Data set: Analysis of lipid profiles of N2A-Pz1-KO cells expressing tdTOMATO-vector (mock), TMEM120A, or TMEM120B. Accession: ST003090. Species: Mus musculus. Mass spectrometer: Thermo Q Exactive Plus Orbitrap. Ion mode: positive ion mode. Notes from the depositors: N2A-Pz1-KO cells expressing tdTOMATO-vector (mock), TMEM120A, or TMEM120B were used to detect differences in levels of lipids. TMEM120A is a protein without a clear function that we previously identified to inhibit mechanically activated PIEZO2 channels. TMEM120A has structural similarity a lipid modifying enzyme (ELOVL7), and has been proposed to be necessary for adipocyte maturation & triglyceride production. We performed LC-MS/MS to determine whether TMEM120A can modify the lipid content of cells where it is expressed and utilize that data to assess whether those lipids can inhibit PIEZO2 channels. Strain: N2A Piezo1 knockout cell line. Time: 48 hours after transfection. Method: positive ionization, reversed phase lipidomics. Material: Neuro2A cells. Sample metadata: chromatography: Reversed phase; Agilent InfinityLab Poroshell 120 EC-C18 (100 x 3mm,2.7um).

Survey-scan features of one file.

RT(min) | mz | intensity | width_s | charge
16.37 | 896.770 | 7.8e5 | 19 | 1
16.37 | 868.795 | 4.9e5 | 10 | 1
16.37 | 861.772 | 3.6e5 | 14 | -
16.37 | 1013.869 | 2.8e5 | 18 | 1
16.37 | 592.602 | 2.2e5 | 10 | -
16.38 | 801.694 | 1.3e6 | 12 | 1
16.38 | 866.816 | 1.2e6 | 12 | 1
16.38 | 740.619 | 2.4e5 | 13 | -
16.39 | 880.832 | 1.3e6 | 12 | 1
16.39 | 1038.882 | 4.5e5 | 23 | -
16.39 | 741.622 | 2.0e5 | 6 | -
16.39 | 829.831 | 1.9e5 | 10 | -
16.41 | 856.822 | 2.7e5 | 9 | -
16.41 | 871.845 | 2.5e5 | 12 | -
16.41 | 859.808 | 1.8e5 | 10 | -
16.42 | 385.346 | 9.4e5 | 14 | -
16.42 | 367.335 | 6.5e5 | 14 | 1
16.42 | 885.860 | 3.4e5 | 12 | 1
16.42 | 241.221 | 3.2e5 | 126 | -
16.42 | 833.746 | 3.0e5 | 8 | -
16.42 | 894.812 | 2.6e5 | 13 | -
16.42 | 1646.517 | 2.5e5 | 8 | 1
16.42 | 1641.561 | 2.5e5 | 8 | 1
16.42 | 1639.472 | 2.5e5 | 9 | 1
16.42 | 931.756 | 2.4e5 | 14 | 1
16.44 | 872.769 | 1.3e6 | 18 | 1
16.44 | 952.816 | 1.2e6 | 14 | 1
16.44 | 808.775 | 1.1e6 | 15 | 1
16.44 | 851.786 | 9.0e5 | 11 | -
16.44 | 860.769 | 5.9e5 | 14 | -
16.44 | 843.813 | 4.2e5 | 12 | 1
16.44 | 570.547 | 3.2e5 | 13 | 1
16.44 | 523.472 | 3.0e5 | 11 | 1
16.44 | 539.446 | 2.5e5 | 12 | 1
16.44 | 912.884 | 2.4e5 | 11 | -
16.44 | 803.700 | 2.3e5 | 14 | -
16.44 | 898.869 | 2.1e5 | 11 | -
16.45 | 827.709 | 1.9e6 | 14 | 1
16.45 | 892.832 | 1.7e6 | 13 | 1
16.45 | 922.785 | 7.4e5 | 10 | 1
16.45 | 1535.425 | 2.5e5 | 9 | 1
16.45 | 1608.501 | 2.3e5 | 8 | 1
16.45 | 1534.340 | 2.0e5 | 8 | 1
16.47 | 906.847 | 1.8e6 | 12 | 1
16.47 | 598.613 | 1.4e6 | 14 | 1
16.47 | 751.693 | 9.6e5 | 16 | 1
16.47 | 722.656 | 8.6e5 | 14 | -
16.47 | 793.740 | 5.9e5 | 14 | 1
16.47 | 834.789 | 5.2e5 | 15 | -
16.47 | 557.456 | 3.2e5 | 10 | 1
16.47 | 1634.517 | 2.7e5 | 7 | 1
16.47 | 386.349 | 2.5e5 | 14 | -
16.47 | 808.759 | 2.1e5 | 8 | -
16.48 | 948.801 | 3.5e5 | 12 | 1
16.48 | 536.957 | 2.7e5 | 415 | -
16.48 | 1528.382 | 2.6e5 | 9 | 1
16.48 | 722.577 | 2.3e5 | 18 | -
16.49 | 898.785 | 1.6e6 | 14 | 1
16.49 | 1039.885 | 2.9e5 | 24 | -
16.49 | 580.602 | 2.3e5 | 14 | -
16.51 | 932.863 | 1.1e6 | 14 | 1
16.51 | 744.649 | 5.0e5 | 15 | 1
16.51 | 722.643 | 4.7e5 | 9 | -
16.51 | 978.832 | 3.8e5 | 14 | -
16.51 | 835.792 | 2.6e5 | 14 | -
16.52 | 728.617 | 9.2e5 | 17 | 1
16.52 | 721.573 | 4.5e5 | 14 | -
16.54 | 285.117 | 5.9e5 | 415 | -
16.54 | 854.758 | 4.4e5 | 10 | -
16.54 | 825.808 | 3.4e5 | 12 | -
16.54 | 800.712 | 2.1e5 | 14 | -
16.55 | 810.754 | 1.9e6 | 13 | 1
16.55 | 853.724 | 1.6e6 | 14 | 1
16.55 | 918.847 | 1.0e6 | 13 | 1
16.55 | 606.618 | 3.6e5 | 11 | 1
16.55 | 510.496 | 2.9e5 | 12 | -
16.55 | 979.835 | 2.2e5 | 19 | -
16.55 | 783.763 | 2.2e5 | 11 | -
16.55 | 738.704 | 2.1e5 | 9 | -
16.56 | 912.858 | 1.4e6 | 12 | 1
16.56 | 759.683 | 4.9e5 | 11 | -
16.56 | 838.821 | 4.8e5 | 11 | 1
16.56 | 958.879 | 3.2e5 | 14 | 1
16.58 | 952.853 | 1.3e6 | 15 | 1
16.58 | 925.804 | 6.0e5 | 17 | -
16.58 | 917.813 | 2.5e5 | 13 | -
16.58 | 855.762 | 2.3e5 | 11 | -
16.59 | 910.806 | 1.2e6 | 15 | 1
16.59 | 509.493 | 7.3e5 | 12 | -
16.59 | 879.740 | 7.3e5 | 12 | 1
16.59 | 630.618 | 5.5e5 | 13 | 1
16.59 | 824.804 | 5.2e5 | 11 | -
16.59 | 786.699 | 4.0e5 | 19 | 1
16.59 | 737.701 | 3.9e5 | 11 | -
16.59 | 944.863 | 3.4e5 | 14 | 1
16.59 | 889.746 | 3.2e5 | 16 | 1
16.59 | 880.774 | 3.0e5 | 11 | -
16.59 | 830.760 | 2.3e5 | 23 | -
16.59 | 481.461 | 2.2e5 | 9 | -
16.61 | 914.865 | 3.1e5 | 10 | -
16.61 | 957.808 | 2.9e5 | 17 | 1
16.61 | 760.686 | 2.9e5 | 11 | -
16.61 | 865.840 | 2.5e5 | 13 | -
16.61 | 915.761 | 2.1e5 | 12 | -
16.62 | 924.801 | 9.0e5 | 19 | -
16.62 | 938.873 | 8.8e5 | 12 | 1
16.62 | 850.819 | 4.5e5 | 11 | -
16.62 | 964.853 | 3.0e5 | 11 | 1
16.62 | 763.716 | 2.7e5 | 9 | 1
16.63 | 785.698 | 5.5e5 | 11 | -
16.63 | 535.508 | 2.9e5 | 14 | 1
16.63 | 841.725 | 2.5e5 | 8 | 1
16.63 | 268.299 | 2.5e5 | 11 | -
16.65 | 269.283 | 4.2e5 | 10 | -
16.65 | 864.837 | 4.0e5 | 14 | -
16.65 | 811.715 | 2.4e5 | 12 | 1
16.66 | 595.602 | 1.8e6 | 10 | 1
16.66 | 640.660 | 9.6e5 | 10 | 1
16.66 | 478.389 | 4.9e5 | 441 | -
16.66 | 856.774 | 4.8e5 | 11 | 1
16.66 | 638.644 | 4.5e5 | 11 | 1
16.68 | 901.804 | 1.6e6 | 19 | -
16.68 | 851.823 | 2.9e5 | 11 | -
16.68 | 905.756 | 2.3e5 | 18 | 1
16.68 | 867.740 | 1.9e5 | 14 | 1
16.70 | 597.609 | 2.0e5 | 11 | -
16.72 | 954.832 | 9.6e5 | 15 | 1
16.72 | 768.743 | 3.7e5 | 9 | -
16.72 | 896.827 | 2.0e5 | 8 | -
16.72 | 693.557 | 1.9e5 | 10 | 1
16.73 | 894.847 | 1.7e6 | 12 | 1
16.73 | 908.863 | 1.6e6 | 13 | 1
16.73 | 854.802 | 3.3e5 | 12 | -
16.73 | 981.851 | 2.6e5 | 18 | -
16.75 | 1657.520 | 2.6e5 | 8 | 1
16.76 | 888.800 | 8.1e5 | 14 | 1
16.76 | 950.817 | 5.0e5 | 19 | 1
16.76 | 551.503 | 3.6e5 | 14 | 1
16.76 | 769.746 | 2.0e5 | 13 | -
16.78 | 879.816 | 1.6e6 | 14 | -
16.78 | 980.848 | 4.4e5 | 15 | -
16.78 | 833.778 | 3.6e5 | 19 | -
16.78 | 1662.475 | 2.2e5 | 8 | 1
16.80 | 1683.536 | 3.6e5 | 8 | 1
16.80 | 1688.491 | 3.1e5 | 8 | 1
16.82 | 905.835 | 1.4e6 | 12 | -
16.82 | 832.775 | 6.4e5 | 17 | -
16.82 | 794.759 | 5.4e5 | 10 | 1
16.82 | 577.519 | 2.9e5 | 11 | 1
16.82 | 1709.552 | 2.4e5 | 10 | 1
16.83 | 820.774 | 2.9e5 | 16 | 1
16.83 | 669.557 | 2.5e5 | 12 | 1
16.83 | 1714.507 | 2.5e5 | 9 | 1
16.85 | 960.894 | 1.5e6 | 12 | 1
16.85 | 632.634 | 2.4e5 | 11 | 1
16.85 | 626.644 | 2.2e5 | 24 | 1
16.86 | 946.879 | 1.5e6 | 12 | 1
16.86 | 926.816 | 1.5e6 | 14 | 1
16.86 | 638.586 | 2.8e5 | 16 | 1
16.86 | 742.649 | 2.2e5 | 9 | -
16.87 | 719.573 | 4.3e5 | 11 | -
16.87 | 986.910 | 4.2e5 | 16 | 1
16.87 | 917.777 | 2.9e5 | 18 | 1
16.89 | 882.790 | 1.3e6 | 11 | 1
16.90 | 981.887 | 3.0e5 | 17 | 1
16.92 | 787.714 | 1.8e6 | 11 | 1
16.92 | 913.825 | 1.5e6 | 16 | 1
16.92 | 940.889 | 4.7e5 | 13 | 1
16.92 | 523.472 | 3.5e5 | 13 | -
16.92 | 608.634 | 2.0e5 | 9 | -
16.92 | 720.576 | 1.8e5 | 11 | -
16.93 | 852.836 | 1.7e6 | 11 | 1
16.93 | 866.853 | 1.6e6 | 12 | 1
16.93 | 838.785 | 1.5e6 | 13 | 1
16.93 | 907.771 | 9.3e5 | 14 | 1
16.93 | 952.832 | 5.6e5 | 16 | 1
16.93 | 972.894 | 4.5e5 | 14 | 1
16.93 | 887.746 | 2.2e5 | 13 | 1
16.94 | 980.884 | 4.5e5 | 14 | -
16.96 | 537.524 | 1.9e6 | 12 | 1
16.96 | 938.837 | 8.3e5 | 16 | 1
16.96 | 966.904 | 2.6e5 | 13 | 1
16.97 | 509.493 | 1.7e6 | 13 | 1
16.97 | 908.805 | 1.4e6 | 12 | 1
16.97 | 765.732 | 1.2e6 | 12 | 1
16.97 | 837.809 | 9.6e5 | 11 | 1
16.97 | 791.748 | 9.6e5 | 11 | 1
16.97 | 858.790 | 8.2e5 | 12 | 1
16.97 | 535.508 | 7.1e5 | 13 | 1
16.97 | 869.755 | 1.9e5 | 11 | 1
16.97 | 1578.455 | 1.8e5 | 9 | 1
16.99 | 892.868 | 1.8e6 | 12 | 1
16.99 | 878.851 | 1.8e6 | 12 | 1
16.99 | 369.337 | 2.0e5 | 12 | -
17.00 | 614.586 | 2.8e5 | 11 | 1
17.00 | 934.821 | 2.2e5 | 13 | 1
17.00 | 1604.470 | 2.0e5 | 8 | 1
17.01 | 718.649 | 1.1e6 | 10 | 1
17.01 | 563.539 | 1.0e6 | 13 | 1
17.01 | 673.591 | 3.0e5 | 8 | -
17.03 | 884.806 | 1.7e6 | 11 | 1
17.03 | 619.542 | 5.0e5 | 11 | 1
17.03 | 668.634 | 4.5e5 | 6 | 1
17.03 | 863.825 | 4.1e5 | 13 | -
17.03 | 817.763 | 3.4e5 | 11 | -
17.03 | 549.487 | 2.4e5 | 12 | -
17.04 | 839.745 | 1.1e6 | 13 | 1
17.04 | 916.832 | 7.7e5 | 14 | -
17.04 | 918.883 | 7.6e5 | 13 | 1
17.04 | 904.867 | 7.0e5 | 12 | 1
17.04 | 889.761 | 2.1e5 | 11 | -
17.06 | 933.787 | 2.2e5 | 18 | -
17.07 | 716.634 | 5.5e5 | 13 | 1
17.08 | 369.339 | 2.9e5 | 15 | -
17.08 | 486.355 | 1.8e5 | 408 | -
17.10 | 936.894 | 1.4e6 | 12 | 1
17.10 | 796.774 | 7.9e5 | 13 | 1
17.10 | 917.835 | 4.3e5 | 17 | -
17.10 | 982.863 | 4.3e5 | 21 | 1
17.10 | 1263.171 | 2.2e5 | 8 | 1
17.11 | 857.756 | 1.7e6 | 13 | 1
17.11 | 922.878 | 1.5e6 | 12 | 1
17.11 | 579.534 | 2.1e5 | 13 | -
17.13 | 832.859 | 3.4e5 | 12 | 1
17.13 | 243.210 | 2.0e5 | 18 | -
17.13 | 1289.186 | 1.9e5 | 8 | 1
17.14 | 694.649 | 6.9e5 | 11 | -
17.14 | 865.761 | 2.4e5 | 16 | -
17.14 | 1740.602 | 2.4e5 | 8 | 1
17.14 | 1008.878 | 2.2e5 | 18 | -
17.15 | 861.809 | 1.3e6 | 18 | -
17.15 | 230.024 | 2.1e5 | 356 | -
17.15 | 678.618 | 2.0e5 | 12 | -
17.17 | 962.910 | 1.7e6 | 12 | 1
17.17 | 822.790 | 1.4e6 | 13 | 1
17.17 | 907.848 | 1.4e6 | 13 | -
17.17 | 367.336 | 6.0e5 | 13 | 1
17.18 | 695.653 | 4.2e5 | 12 | -
17.18 | 1744.553 | 2.3e5 | 8 | 1
17.20 | 827.746 | 1.9e5 | 11 | -
17.21 | 988.925 | 9.1e5 | 13 | 1
17.21 | 954.847 | 5.6e5 | 17 | 1
17.21 | 458.420 | 3.3e5 | 349 | -
17.22 | 974.910 | 1.0e6 | 11 | 1
17.22 | 848.806 | 8.4e5 | 13 | 1
17.24 | 932.859 | 1.5e6 | 15 | 1
17.24 | 945.809 | 2.2e5 | 19 | 1
17.27 | 959.882 | 2.5e5 | 11 | -
17.28 | 935.803 | 4.5e5 | 13 | 1
17.28 | 966.868 | 4.3e5 | 19 | -
17.28 | 720.665 | 3.0e5 | 13 | -
17.28 | 697.589 | 2.5e5 | 11 | -
17.28 | 1702.543 | 2.2e5 | 10 | 1
17.28 | 915.776 | 2.0e5 | 19 | 1
17.29 | 910.821 | 1.4e6 | 24 | 1
17.29 | 866.816 | 9.4e5 | 16 | 1
17.29 | 887.825 | 7.6e5 | 17 | -
17.29 | 1014.941 | 2.4e5 | 15 | 1
17.29 | 423.398 | 2.2e5 | 8 | 1
17.29 | 381.351 | 2.0e5 | 12 | -
17.31 | 940.852 | 1.2e6 | 17 | 1
17.31 | 659.573 | 5.2e5 | 11 | 1
17.31 | 840.827 | 3.7e5 | 10 | 1
17.31 | 1603.546 | 2.9e5 | 8 | 1
17.31 | 694.639 | 2.7e5 | 10 | -
17.31 | 698.592 | 1.9e5 | 10 | -
17.32 | 565.555 | 1.3e6 | 12 | 1
17.32 | 506.420 | 4.3e5 | 421 | -
17.32 | 874.821 | 3.4e5 | 13 | -
17.32 | 1608.501 | 2.8e5 | 7 | 1
17.32 | 523.472 | 2.3e5 | 8 | -
17.32 | 1000.926 | 2.3e5 | 13 | -
17.32 | 721.668 | 2.1e5 | 11 | -
17.34 | 886.821 | 1.2e6 | 18 | -
17.34 | 936.836 | 8.8e5 | 12 | 1
17.34 | 551.503 | 4.8e5 | 12 | 1
17.34 | 718.649 | 3.0e5 | 12 | -
17.34 | 967.872 | 2.6e5 | 21 | -
17.34 | 879.855 | 2.0e5 | 8 | -
17.35 | 892.832 | 1.3e6 | 14 | 1
17.35 | 509.492 | 6.8e5 | 13 | 1
17.35 | 1629.562 | 6.8e5 | 8 | 1
17.35 | 1634.518 | 4.5e5 | 8 | 1
17.35 | 810.830 | 2.0e5 | 4 | -
17.35 | 923.764 | 1.9e5 | 6 | -
17.37 | 865.840 | 1.5e6 | 12 | -
17.37 | 875.824 | 1.9e5 | 15 | -
17.38 | 819.779 | 1.7e6 | 12 | 1
17.38 | 1655.578 | 5.7e5 | 8 | 1
17.38 | 597.936 | 5.6e5 | 407 | -
17.39 | 890.852 | 1.2e6 | 13 | 1
17.39 | 591.571 | 6.8e5 | 10 | 1
17.39 | 520.436 | 4.8e5 | 281 | -
17.39 | 1660.533 | 4.5e5 | 8 | 1
17.39 | 957.866 | 4.5e5 | 19 | -
17.39 | 1681.593 | 3.0e5 | 8 | 1
17.41 | 577.519 | 4.2e5 | 13 | 1
17.42 | 1686.548 | 2.9e5 | 8 | 1
17.42 | 650.005 | 2.7e5 | 34 | -
17.44 | 932.899 | 1.4e6 | 13 | 1
17.44 | 918.847 | 1.0e6 | 12 | 1
17.44 | 956.863 | 6.6e5 | 19 | -
17.44 | 845.794 | 6.2e5 | 13 | -
17.44 | 1499.404 | 3.3e5 | 8 | 1
17.44 | 548.467 | 2.8e5 | 35 | -
17.44 | 535.508 | 2.7e5 | 15 | 1
17.44 | 534.451 | 2.2e5 | 327 | -
17.44 | 455.387 | 2.1e5 | 33 | -
17.44 | 1525.420 | 2.0e5 | 3 | 1
17.44 | 1473.388 | 2.0e5 | 8 | 1
17.44 | 1468.433 | 1.9e5 | 8 | 1
17.45 | 912.837 | 1.6e6 | 12 | 1
17.45 | 946.915 | 1.5e6 | 13 | 1
17.45 | 369.338 | 1.2e6 | 5 | -
17.45 | 647.573 | 1.1e6 | 17 | 1
17.45 | 643.621 | 1.0e6 | 13 | -
17.45 | 313.288 | 4.4e5 | 13 | -
17.45 | 589.555 | 4.2e5 | 15 | 1
17.45 | 1010.894 | 3.6e5 | 16 | -
17.45 | 917.792 | 2.2e5 | 14 | 1
17.46 | 938.852 | 6.6e5 | 24 | 1
17.46 | 594.944 | 5.1e5 | 461 | 1
17.46 | 449.330 | 4.5e5 | 286 | -
17.46 | 658.651 | 4.3e5 | 13 | -
17.46 | 370.365 | 3.5e5 | 7 | -
17.46 | 675.706 | 3.2e5 | 3 | -
17.46 | 530.442 | 2.3e5 | 235 | -
17.46 | 397.382 | 1.9e5 | 35 | -
17.48 | 462.342 | 1.5e6 | 257 | 1
17.48 | 243.210 | 1.1e6 | 13 | 1
17.48 | 252.228 | 4.3e5 | 88 | -
17.48 | 266.243 | 4.2e5 | 16 | -
17.48 | 515.424 | 4.0e5 | 275 | -
17.48 | 1306.220 | 3.9e5 | 13 | 1
17.48 | 675.653 | 3.5e5 | 13 | 1
17.48 | 846.798 | 3.5e5 | 12 | -
17.48 | 1316.293 | 3.2e5 | 9 | 1
17.48 | 1267.202 | 2.8e5 | 8 | 1
17.48 | 1963.862 | 2.3e5 | 8 | 1
17.48 | 213.190 | 2.2e5 | 54 | -
17.48 | 968.862 | 1.9e5 | 8 | 1
17.49 | 225.209 | 1.0e6 | 229 | -
17.49 | 1339.280 | 7.9e5 | 15 | 1
17.49 | 257.226 | 6.7e5 | 13 | -
17.49 | 386.377 | 5.7e5 | 11 | -
17.49 | 259.242 | 4.6e5 | 10 | -
17.49 | 430.258 | 4.1e5 | 281 | -
17.49 | 591.947 | 3.8e5 | 277 | -
17.49 | 227.206 | 3.7e5 | 147 | -
17.49 | 219.210 | 3.4e5 | 14 | -
17.49 | 299.273 | 3.3e5 | 11 | -
17.49 | 401.377 | 2.8e5 | 9 | -
17.49 | 271.242 | 2.3e5 | 10 | -
17.49 | 369.577 | 2.0e5 | 9 | -
17.51 | 1332.314 | 7.1e5 | 11 | -
17.51 | 492.404 | 6.2e5 | 297 | 1
17.51 | 203.179 | 5.0e5 | 11 | -
17.51 | 211.193 | 4.7e5 | 185 | -
17.51 | 1019.950 | 3.9e5 | 13 | 1
17.51 | 233.226 | 3.8e5 | 13 | -
17.51 | 285.257 | 3.7e5 | 13 | -
17.51 | 229.195 | 3.2e5 | 13 | -
17.51 | 429.408 | 3.2e5 | 13 | -
17.51 | 644.624 | 2.9e5 | 10 | -
17.51 | 444.274 | 2.7e5 | 208 | -
17.51 | 247.242 | 2.6e5 | 13 | -
17.51 | 1036.910 | 2.4e5 | 19 | 1
17.51 | 1310.254 | 2.4e5 | 11 | 1
17.51 | 238.212 | 2.1e5 | 35 | -
17.51 | 651.607 | 2.1e5 | 13 | -
17.51 | 502.411 | 2.0e5 | 211 | -
17.51 | 372.369 | 2.0e5 | 12 | -
17.51 | 1996.922 | 2.0e5 | 8 | -
17.51 | 973.934 | 1.9e5 | 13 | -
17.52 | 964.925 | 9.4e5 | 12 | 1
17.52 | 950.910 | 9.3e5 | 10 | 1
17.52 | 1026.994 | 9.2e5 | 11 | 1
17.52 | 885.787 | 7.3e5 | 14 | 1
17.52 | 1293.218 | 7.2e5 | 11 | 1
17.52 | 215.179 | 4.5e5 | 11 | -
17.52 | 679.626 | 4.3e5 | 18 | -
17.52 | 1305.217 | 3.8e5 | 9 | -
17.52 | 500.371 | 3.3e5 | 344 | -
17.52 | 273.257 | 3.3e5 | 13 | -
17.52 | 894.796 | 3.2e5 | 17 | -
17.52 | 944.863 | 3.0e5 | 19 | 1
17.52 | 245.226 | 2.8e5 | 9 | -
17.52 | 1011.898 | 2.7e5 | 15 | -
17.52 | 1283.234 | 2.4e5 | 10 | 1
17.52 | 301.288 | 2.3e5 | 10 | -
17.52 | 1956.817 | 1.9e5 | 13 | -
17.52 | 673.664 | 1.8e5 | 12 | -
17.53 | 824.806 | 1.1e6 | 14 | 1
17.53 | 1319.233 | 9.4e5 | 12 | 1
17.53 | 1331.233 | 8.1e5 | 13 | -
17.53 | 217.195 | 3.8e5 | 12 | -
17.53 | 1325.270 | 2.8e5 | 12 | -
17.53 | 687.677 | 2.2e5 | 14 | -
17.53 | 544.457 | 2.2e5 | 21 | -
17.55 | 239.225 | 7.7e5 | 385 | -
